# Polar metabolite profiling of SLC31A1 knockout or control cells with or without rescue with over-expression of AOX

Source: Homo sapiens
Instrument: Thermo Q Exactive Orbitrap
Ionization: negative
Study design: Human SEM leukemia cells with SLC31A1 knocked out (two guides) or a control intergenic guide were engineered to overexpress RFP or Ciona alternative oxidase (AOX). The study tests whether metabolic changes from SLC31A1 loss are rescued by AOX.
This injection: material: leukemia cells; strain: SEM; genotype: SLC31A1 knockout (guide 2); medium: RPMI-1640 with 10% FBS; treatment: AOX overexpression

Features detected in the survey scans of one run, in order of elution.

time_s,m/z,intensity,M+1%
159,335.009,1.0e5,-
159,98.949,9.9e4,-
159,132.987,7.2e4,-
160,178.984,4.6e5,-
160,157.087,1.7e5,-
160,137.998,8.7e4,-
160,140.035,8.2e4,-
162,407.002,3.0e5,-
162,144.030,2.7e5,-
162,137.036,2.5e5,-
162,148.024,2.5e5,-
162,135.051,2.3e5,-
162,192.013,1.8e5,-
162,483.023,1.8e5,29
162,178.927,1.7e5,-
162,130.931,1.7e5,-
162,148.945,1.5e5,-
162,415.008,1.3e5,10
162,247.073,1.1e5,-
162,213.964,1.0e5,-
162,194.007,9.2e4,-
162,129.031,9.2e4,-
163,121.041,1.4e6,-
163,113.024,5.7e5,-
163,353.050,3.7e5,18
163,339.030,3.4e5,-
163,190.055,3.1e5,-
163,199.983,2.8e5,-
163,135.062,2.1e5,-
163,174.997,1.6e5,-
163,563.021,1.4e5,-
163,169.087,9.3e4,-
163,178.051,7.7e4,-
163,223.072,6.7e4,-
163,309.019,6.7e4,-
165,121.030,1.0e6,-
165,195.004,8.2e5,-
165,178.984,4.8e5,-
165,148.988,4.0e5,-
165,87.009,3.9e5,-
165,179.989,3.7e5,-
165,533.992,2.7e5,30
165,209.003,1.6e5,-
165,149.002,1.5e5,-
165,132.930,1.1e5,-
165,185.155,8.9e4,-
165,341.100,8.9e4,-
165,137.062,7.6e4,-
165,167.046,7.3e4,-
165,127.040,7.2e4,-
165,548.060,6.8e4,-
166,399.058,9.7e4,10
166,100.040,7.3e5,-
166,490.881,5.5e5,-
166,101.061,4.8e5,-
166,397.947,3.9e5,-
166,468.953,3.3e5,-
166,165.997,3.1e5,-
166,118.030,2.1e5,-
166,149.042,1.7e5,-
166,151.001,1.4e5,-
166,112.988,1.2e5,-
166,176.028,1.1e5,-
166,180.999,1.0e5,-
166,179.005,9.2e4,-
166,135.098,9.1e4,-
166,151.040,8.7e4,-
166,419.004,8.0e4,42
166,201.982,6.8e4,-
168,116.035,2.2e5,-
168,142.999,7.3e4,-
168,135.046,7.0e4,-
169,209.057,3.3e5,-
169,163.052,1.8e5,-
169,112.986,1.6e5,-
169,480.891,1.2e5,-
169,121.999,1.2e5,-
169,198.041,9.5e4,-
169,73.029,8.8e4,-
169,99.045,8.8e4,-
169,194.006,8.6e4,-
169,521.992,8.1e4,-
169,173.002,7.0e4,-
170,366.971,2.9e5,-
171,123.010,1.8e5,-
171,492.877,1.5e5,13
171,383.967,1.4e5,-
171,166.015,1.3e5,-
171,141.019,1.1e5,-
171,750.551,1.1e5,-
171,522.082,9.4e4,-
171,491.884,9.1e4,-
171,193.017,8.9e4,-
171,185.119,8.1e4,-
171,205.160,8.1e4,-
171,88.988,8.0e4,-
171,745.561,7.2e4,-
172,320.973,1.6e5,-
172,181.062,1.0e5,-
172,131.071,8.8e4,-
172,96.009,8.7e4,-
174,75.009,5.1e5,-
174,885.556,1.1e5,-
174,287.041,9.3e4,-
174,209.009,7.0e4,-
175,319.970,9.3e5,-
175,290.979,3.0e5,-
175,378.988,2.8e5,-
175,179.046,1.6e5,-
175,224.987,1.3e5,-
175,213.041,1.0e5,-
175,287.997,8.6e4,-
175,196.007,8.4e4,-
175,222.015,7.7e4,-
175,213.982,7.3e4,-
175,132.987,7.0e4,-
176,458.977,7.4e4,-
177,382.973,3.2e5,-
177,148.946,1.4e5,-
177,321.966,1.2e5,-
177,339.200,8.2e4,-
178,167.994,6.0e5,-
178,123.009,4.5e5,-
178,257.030,4.3e5,11
178,133.995,3.8e5,-
178,392.986,2.7e5,-
178,162.993,1.8e5,-
178,193.062,1.5e5,-
178,908.841,1.2e5,-
178,96.970,1.1e5,-
178,89.027,9.3e4,-
180,138.986,8.3e5,-
180,166.999,4.8e5,-
180,145.014,3.4e5,-
180,179.056,2.3e5,-
180,153.988,2.1e5,-
180,171.066,1.6e5,-
180,173.009,1.2e5,-
180,404.930,1.1e5,-
180,194.007,9.6e4,-
180,204.981,9.4e4,-
180,504.916,7.8e4,-
180,400.949,6.9e4,-
181,171.030,2.5e5,-
181,152.984,2.2e5,-
181,106.996,1.9e5,-
181,163.985,1.4e5,-
181,177.997,1.2e5,-
181,672.910,1.1e5,-
181,173.018,1.1e5,-
181,223.025,9.0e4,-
182,366.979,6.5e5,-
182,426.985,4.1e5,-
183,124.991,1.3e6,-
183,274.984,1.0e6,-
183,122.995,7.3e5,-
183,149.000,4.5e5,-
183,876.869,3.7e5,-
183,121.983,2.9e5,-
183,169.014,2.8e5,-
183,178.929,1.8e5,-
183,148.945,1.8e5,-
183,186.004,9.2e4,-
183,95.991,8.9e4,-
184,256.046,3.8e5,-
184,428.874,8.7e4,-
184,152.971,1.3e6,-
184,135.030,1.2e6,-
184,89.024,1.1e6,-
184,117.019,8.7e5,-
184,396.999,8.1e5,14
184,151.963,7.6e5,-
184,161.009,5.4e5,-
184,229.954,4.1e5,-
184,886.860,3.1e5,-
184,552.935,2.5e5,-
184,431.934,1.8e5,-
184,96.977,1.5e5,-
184,140.971,1.1e5,-
184,99.045,9.3e4,-
184,413.030,8.2e4,-
186,854.889,1.6e6,38
186,136.994,1.1e6,-
186,128.035,4.2e5,-
186,216.933,3.3e5,-
186,448.920,2.9e5,-
186,149.991,2.1e5,-
186,275.988,2.0e5,-
186,151.001,1.9e5,-
186,108.975,1.7e5,-
186,146.025,1.5e5,-
186,149.043,1.5e5,-
186,341.957,1.2e5,-
186,229.035,1.1e5,-
187,426.968,9.1e5,-
187,260.923,4.4e5,-
187,184.970,4.1e5,-
187,149.001,3.9e5,-
187,87.045,3.1e5,-
187,167.959,2.3e5,-
187,144.959,1.8e5,-
187,296.956,7.6e4,-
189,856.886,5.6e5,32
189,120.009,5.2e5,-
189,178.984,4.5e5,-
189,184.953,4.1e5,-
189,94.996,4.1e5,-
189,154.015,4.1e5,-
189,148.988,3.7e5,-
189,426.976,3.6e5,-
189,426.708,2.6e5,-
189,322.981,2.2e5,-
189,127.968,2.0e5,-
189,141.019,1.9e5,-
189,145.051,1.6e5,-
189,221.022,1.4e5,-
189,184.894,1.4e5,-
189,262.961,9.6e4,-
190,115.004,2.0e5,-
191,427.171,2.1e5,-
192,230.947,8.5e5,-
192,106.996,5.1e5,-
192,153.989,4.7e5,-
192,179.992,4.2e5,-
192,127.976,3.2e5,-
192,138.002,3.0e5,-
192,308.960,2.4e5,-
192,135.002,2.1e5,-
192,230.962,2.0e5,-
192,152.939,1.6e5,-
192,325.020,1.4e5,-
192,307.962,9.3e4,-
193,123.009,1.3e6,-
193,426.913,8.5e5,-
193,430.930,8.5e5,-
193,152.984,5.1e5,-
193,335.947,2.6e5,-
193,157.962,2.5e5,-
193,108.995,2.1e5,-
193,299.041,1.4e5,-
195,170.958,1.4e6,-
195,136.004,5.9e5,-
195,367.971,3.7e5,-
195,291.949,3.5e5,-
195,125.997,2.4e5,-
195,83.991,2.4e5,-
196,294.961,1.5e6,-
196,220.019,1.2e6,-
196,139.964,7.6e5,-
196,426.962,6.1e5,-
196,150.986,4.9e5,-
196,268.047,4.7e5,-
196,82.996,4.7e5,-
196,109.987,3.2e5,-
197,153.007,8.5e5,-
197,114.968,7.3e5,-
197,187.960,4.4e5,-
197,168.966,4.4e5,-
197,149.994,4.2e5,-
197,155.976,4.2e5,-
199,106.996,1.6e6,-
199,823.917,1.3e6,-
199,156.966,7.8e5,-
200,394.749,5.8e5,-
200,181.992,8.1e5,-
200,87.009,7.2e5,-
200,139.023,5.9e5,-
200,202.987,5.3e5,-
202,94.996,1.3e6,-
202,175.982,1.1e6,-
203,153.988,1.4e6,-
205,395.051,9.4e5,-
205,258.027,6.7e5,-
205,185.961,1.1e6,-
206,257.955,8.8e5,-
207,263.973,4.0e5,-
208,824.911,1.2e6,-
208,87.996,9.6e5,-
208,302.967,8.0e5,-
208,520.963,6.8e5,-
208,88.107,4.9e5,-
209,260.013,5.2e5,-
209,229.016,7.9e5,-
209,139.030,6.3e5,-
210,306.957,1.2e6,-
210,396.022,1.0e6,-
211,194.011,1.5e6,-
211,188.984,1.4e6,-
211,108.004,1.1e6,-
212,277.991,1.6e6,-
212,307.015,8.7e5,-
212,198.015,8.1e5,-
214,153.988,1.4e6,-
214,87.996,1.1e6,-
214,178.987,7.9e5,-
215,180.988,1.2e6,-
217,305.978,1.2e6,-
217,229.999,9.9e5,-
217,307.128,6.7e5,-
218,175.025,9.4e5,-
218,263.973,7.3e5,-
220,189.979,1.3e6,-
220,139.029,7.3e5,-
220,233.977,7.2e5,-
221,259.949,7.2e5,-
221,88.106,1.3e6,-
221,227.012,6.7e5,-
222,307.015,1.2e6,-
222,243.988,9.5e5,-
224,184.023,1.5e6,-
224,198.015,1.3e6,-
226,259.095,9.6e5,-
227,108.004,1.6e6,-
227,141.985,1.3e6,-
227,310.977,1.1e6,-
227,88.106,8.6e5,-
228,246.985,1.3e6,-
230,307.033,6.8e5,-
230,194.011,1.3e6,-
230,139.023,1.3e6,-
230,200.983,1.2e6,-
230,138.942,1.2e6,-
230,275.013,1.1e6,-
230,176.018,9.6e5,-
231,273.961,6.9e5,-
233,302.015,1.2e6,-
233,178.988,1.0e6,-
234,198.014,1.4e6,-
234,291.957,1.2e6,-
236,395.914,1.4e6,-
239,88.107,1.3e6,-
239,258.874,8.0e5,-
240,310.978,9.4e5,-
242,206.990,1.3e6,-
242,275.013,1.0e6,-
242,244.008,7.7e5,-
246,350.953,8.8e5,-
246,178.987,1.3e6,-
246,202.014,1.0e6,-
247,258.034,1.2e6,-
248,429.936,9.5e5,-
249,275.013,1.5e6,-
249,229.999,1.5e6,-
251,289.954,1.3e6,-
254,310.978,1.4e6,-
255,175.025,1.4e6,-
255,178.987,1.2e6,-
255,306.840,1.0e6,-
256,396.022,1.6e6,-
257,422.998,1.4e6,-
258,138.942,1.4e6,-
258,258.034,1.3e6,-
258,78.906,1.2e6,-
260,235.978,1.5e6,-
260,242.005,1.1e6,-
261,259.955,9.5e5,-
262,302.015,1.2e6,-
264,306.844,1.3e6,-
265,228.997,1.3e6,-
265,227.012,1.3e6,-
267,138.968,1.6e6,-
270,139.030,1.4e6,-
274,154.048,1.3e6,-
276,243.989,1.6e6,-
276,200.984,1.4e6,-
279,306.844,1.2e6,-
280,153.946,1.6e6,-
280,302.015,1.4e6,-
280,263.973,1.1e6,-
281,259.949,8.4e5,-
282,286.971,1.4e6,-
282,76.748,1.2e6,-
283,261.229,9.3e5,-
285,228.998,1.3e6,-
288,139.030,1.4e6,-
288,259.096,1.2e6,-
288,306.844,1.2e6,-
289,78.906,1.4e6,-
289,154.048,1.4e6,-
290,261.228,9.8e5,-
294,241.974,1.5e6,-
297,108.004,1.6e6,-
297,167.988,1.5e6,-
300,139.030,1.4e6,-
301,76.748,1.1e6,-
302,153.946,1.3e6,-
304,258.875,1.1e6,-
307,259.949,9.6e5,-
307,306.844,1.5e6,-
310,234.985,1.1e6,-
311,88.107,1.4e6,-
311,156.996,1.1e6,-
313,395.926,1.0e6,-
313,230.008,1.3e6,-
313,302.015,1.1e6,-
314,126.968,1.5e6,-
314,243.985,1.3e6,-
314,200.983,1.2e6,-
316,170.020,1.4e6,-
316,184.023,1.2e6,-
